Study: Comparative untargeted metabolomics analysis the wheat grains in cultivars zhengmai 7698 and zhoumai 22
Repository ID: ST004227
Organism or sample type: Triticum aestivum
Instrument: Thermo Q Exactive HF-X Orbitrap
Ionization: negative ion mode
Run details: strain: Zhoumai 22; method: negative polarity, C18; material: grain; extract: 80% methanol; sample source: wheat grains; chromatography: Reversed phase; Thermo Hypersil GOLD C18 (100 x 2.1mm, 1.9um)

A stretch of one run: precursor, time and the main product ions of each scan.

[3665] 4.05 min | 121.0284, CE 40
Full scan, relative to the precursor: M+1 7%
strong (>30%): 121.028
medium (5-30%): 62.391 80.990 89.855 96.366 118.414

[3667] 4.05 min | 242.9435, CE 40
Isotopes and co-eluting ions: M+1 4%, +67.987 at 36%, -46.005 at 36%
strong (>30%): 146.960 174.955
medium (5-30%): 118.965 217.159

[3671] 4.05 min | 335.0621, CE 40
strong (>30%): 135.032 198.938 267.077 300.977
medium (5-30%): 84.970 130.130 244.881 275.261

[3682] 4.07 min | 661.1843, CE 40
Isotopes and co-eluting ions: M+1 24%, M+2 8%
strong (>30%): 215.879 215.905 300.980
medium (5-30%): 62.009 75.008 133.990

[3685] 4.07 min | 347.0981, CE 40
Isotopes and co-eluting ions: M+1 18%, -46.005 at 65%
strong (>30%): 153.989 301.009 304.052 309.699

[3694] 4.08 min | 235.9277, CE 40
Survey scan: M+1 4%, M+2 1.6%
strong (>30%): 214.995
medium (5-30%): 62.350 62.406 67.660 74.448 89.750 92.374 110.691 123.333 140.595 174.734 214.970

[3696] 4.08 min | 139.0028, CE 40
strong (>30%): 57.271 58.780 73.065 86.021 86.277 117.241

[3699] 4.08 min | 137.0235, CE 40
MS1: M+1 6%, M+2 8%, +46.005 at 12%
strong (>30%): 62.372 81.140 109.651

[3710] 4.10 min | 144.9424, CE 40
strong (>30%): 59.068 69.771

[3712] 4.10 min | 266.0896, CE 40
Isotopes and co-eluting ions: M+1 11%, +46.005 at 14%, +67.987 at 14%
strong (>30%): 150.041 214.960 266.090
medium (5-30%): 108.020 133.015 134.036 176.059 214.934 219.845
weak (<5%): 79.019 126.031 216.052

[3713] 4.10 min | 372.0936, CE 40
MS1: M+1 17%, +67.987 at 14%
strong (>30%): 122.025 214.902 214.961 249.064

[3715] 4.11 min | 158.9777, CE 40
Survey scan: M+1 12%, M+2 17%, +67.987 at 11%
strong (>30%): 102.988 130.983
medium (5-30%): 86.993 114.988 158.980
weak (<5%): 70.998

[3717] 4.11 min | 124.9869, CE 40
strong (>30%): 62.416 112.178

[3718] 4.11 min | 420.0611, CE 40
strong (>30%): 96.960 100.082 300.967 301.007 350.064 420.066
medium (5-30%): 50.059 239.768

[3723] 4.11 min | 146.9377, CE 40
strong (>30%): 54.260 56.127 62.406 62.409

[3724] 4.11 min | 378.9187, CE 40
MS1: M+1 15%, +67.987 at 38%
strong (>30%): 174.956 215.108
medium (5-30%): 73.878 146.962 242.944 281.148 300.993

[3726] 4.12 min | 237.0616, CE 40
strong (>30%): 52.844 56.426 77.444 132.990 152.997 180.676 217.534 218.304 221.563 221.586

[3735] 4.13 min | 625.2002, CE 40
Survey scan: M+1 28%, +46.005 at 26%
strong (>30%): 79.930 121.046 274.898 300.970 301.007 318.222 581.237

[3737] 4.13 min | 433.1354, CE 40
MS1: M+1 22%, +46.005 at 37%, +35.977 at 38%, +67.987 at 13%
strong (>30%): 216.793 216.819
medium (5-30%): 54.951 68.058 71.013 301.000 301.983 366.146

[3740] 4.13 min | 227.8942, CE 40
strong (>30%): 78.772 89.239 109.427 131.985 153.164 216.692 217.812 221.558 221.582

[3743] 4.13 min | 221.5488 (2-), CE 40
strong (>30%): 153.018 174.920 192.928 217.883 217.909
medium (5-30%): 51.011 59.013 81.882 82.114 92.995 119.050 152.979 153.032 158.924 191.000 193.929 202.913 206.023 208.553 300.982 376.793 440.243

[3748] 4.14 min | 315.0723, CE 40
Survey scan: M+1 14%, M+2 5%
strong (>30%): 108.020 152.011 215.764 315.072
medium (5-30%): 109.030 153.021 171.011 267.978 279.898 300.992

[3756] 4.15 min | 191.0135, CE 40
strong (>30%): 102.948 111.008 146.938
medium (5-30%): 58.958 85.028 87.008 87.924 146.898 162.894

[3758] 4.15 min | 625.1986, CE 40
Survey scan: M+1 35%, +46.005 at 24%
strong (>30%): 79.512 221.573 221.595

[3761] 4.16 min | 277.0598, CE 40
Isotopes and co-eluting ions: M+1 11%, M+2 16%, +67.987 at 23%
strong (>30%): 50.543 54.632 74.956 126.187 216.517 221.571 221.593
medium (5-30%): 56.608 61.385

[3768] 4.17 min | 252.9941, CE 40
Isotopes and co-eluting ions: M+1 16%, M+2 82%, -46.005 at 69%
strong (>30%): 59.013 148.987

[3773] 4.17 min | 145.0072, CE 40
strong (>30%): 51.538 55.074 65.655 68.644 119.667 126.957

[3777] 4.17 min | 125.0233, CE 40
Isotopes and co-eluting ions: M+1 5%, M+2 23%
strong (>30%): 52.924 62.371 88.009 93.049

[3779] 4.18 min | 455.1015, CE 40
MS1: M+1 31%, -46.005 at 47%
strong (>30%): 112.985 214.063 214.106 214.125 300.998 301.287

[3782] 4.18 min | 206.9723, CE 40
strong (>30%): 118.992 162.982 206.972
medium (5-30%): 75.002 161.044

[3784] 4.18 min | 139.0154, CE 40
strong (>30%): 70.501 76.738

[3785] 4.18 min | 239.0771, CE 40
strong (>30%): 102.957 210.897 215.056 215.082
medium (5-30%): 73.968

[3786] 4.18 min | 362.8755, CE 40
strong (>30%): 217.043 217.068
medium (5-30%): 70.980 114.111 132.909 146.976 158.981 178.918 230.985 295.107 300.987

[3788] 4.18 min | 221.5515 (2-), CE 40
strong (>30%): 153.018 174.920 192.928 215.330 300.988
medium (5-30%): 53.600 60.461 62.399 66.944 86.408 92.995 97.081 131.334 153.033 162.256 166.067 174.905 177.914 202.891 202.914 206.023 258.761

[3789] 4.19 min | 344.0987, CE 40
strong (>30%): 71.053 88.047 134.137 164.036 344.100

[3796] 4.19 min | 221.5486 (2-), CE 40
strong (>30%): 153.017 174.921 192.928
medium (5-30%): 59.013 85.419 92.995 101.747 150.879 152.618 153.032 158.924 174.905 189.021 191.000 193.930 196.820 202.915 206.023 300.986

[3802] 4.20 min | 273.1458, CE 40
strong (>30%): 56.288 64.037 92.995 105.524 147.782 166.639 204.361 214.485 216.600 221.558 221.579 226.878 234.691

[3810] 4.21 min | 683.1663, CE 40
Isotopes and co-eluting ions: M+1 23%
strong (>30%): 159.193 183.200 211.108 300.980 429.508 611.421 662.379
medium (5-30%): 109.040

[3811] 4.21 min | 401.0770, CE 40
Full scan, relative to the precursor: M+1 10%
strong (>30%): 135.030 215.939
medium (5-30%): 50.908 71.013 79.051 102.985 184.063 204.995 205.019 265.041 300.985 401.083

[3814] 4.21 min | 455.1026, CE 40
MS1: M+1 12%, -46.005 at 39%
strong (>30%): 110.107 199.920 207.950 300.977 348.668

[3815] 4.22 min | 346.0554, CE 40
strong (>30%): 78.958 149.972 281.689 346.060

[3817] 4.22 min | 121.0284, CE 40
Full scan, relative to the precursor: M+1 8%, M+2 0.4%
strong (>30%): 121.028
medium (5-30%): 56.914 76.664 83.811 89.472

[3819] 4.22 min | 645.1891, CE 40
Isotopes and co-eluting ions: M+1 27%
strong (>30%): 218.907 218.933
medium (5-30%): 225.892 235.791 240.761 301.001 645.193

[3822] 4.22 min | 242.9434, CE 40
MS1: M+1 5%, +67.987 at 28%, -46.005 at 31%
strong (>30%): 146.960 174.956
medium (5-30%): 118.967 216.042

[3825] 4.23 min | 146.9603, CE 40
strong (>30%): 58.306 62.413 85.101 100.532 107.043 111.437

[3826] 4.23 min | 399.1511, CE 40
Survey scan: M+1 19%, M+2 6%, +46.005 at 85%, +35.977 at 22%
strong (>30%): 237.100 399.154
medium (5-30%): 59.013 71.013 85.029 87.061

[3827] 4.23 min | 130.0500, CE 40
strong (>30%): 62.391 100.132

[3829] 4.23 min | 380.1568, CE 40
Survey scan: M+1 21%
strong (>30%): 109.978 146.083 300.972 380.162

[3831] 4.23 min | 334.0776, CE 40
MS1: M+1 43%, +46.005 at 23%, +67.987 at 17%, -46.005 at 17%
strong (>30%): 66.481 150.043 157.048 164.385 215.466 215.479 221.575 266.093
medium (5-30%): 63.202 72.167

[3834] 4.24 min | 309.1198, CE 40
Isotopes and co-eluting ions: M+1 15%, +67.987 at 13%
strong (>30%): 309.119
medium (5-30%): 59.013 71.013 89.024 101.024 146.083 172.942 288.825 300.980 301.011

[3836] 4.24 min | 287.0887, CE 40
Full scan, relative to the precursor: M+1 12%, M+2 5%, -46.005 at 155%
strong (>30%): 157.077 219.779 241.084
medium (5-30%): 122.912 162.147 182.988 219.081

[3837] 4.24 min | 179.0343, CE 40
strong (>30%): 90.997 134.987
medium (5-30%): 59.013 150.953 179.036
weak (<5%): 71.013 92.995 122.959

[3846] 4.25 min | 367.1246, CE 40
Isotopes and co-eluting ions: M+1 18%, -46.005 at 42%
strong (>30%): 80.920 102.108 144.162 181.941 194.127 215.005 260.888 300.995 330.203 349.261 367.129

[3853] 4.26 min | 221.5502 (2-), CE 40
strong (>30%): 153.018 174.920 192.928 215.472 300.984
medium (5-30%): 62.396 74.512 80.070 92.995 113.002 113.648 133.555 158.923 172.625 177.913 191.000 206.023 215.498

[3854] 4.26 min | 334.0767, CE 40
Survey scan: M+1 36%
strong (>30%): 81.008 150.043 266.094 300.989
medium (5-30%): 142.833 143.932 277.814

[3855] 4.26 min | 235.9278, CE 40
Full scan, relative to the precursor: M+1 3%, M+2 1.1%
strong (>30%): 92.996 104.995 132.990 152.996

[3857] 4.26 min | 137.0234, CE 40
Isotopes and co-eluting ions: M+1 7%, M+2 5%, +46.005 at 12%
strong (>30%): 62.380 97.743 98.030

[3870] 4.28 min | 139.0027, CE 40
strong (>30%): 51.941 72.002 90.049 136.989

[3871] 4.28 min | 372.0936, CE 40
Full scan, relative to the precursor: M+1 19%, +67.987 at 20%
strong (>30%): 122.025 217.066 217.092 249.065
medium (5-30%): 62.885 75.079 113.024 122.016

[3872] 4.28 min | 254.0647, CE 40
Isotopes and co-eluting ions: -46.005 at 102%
strong (>30%): 186.078 216.148 216.174
medium (5-30%): 103.117 158.006 240.071
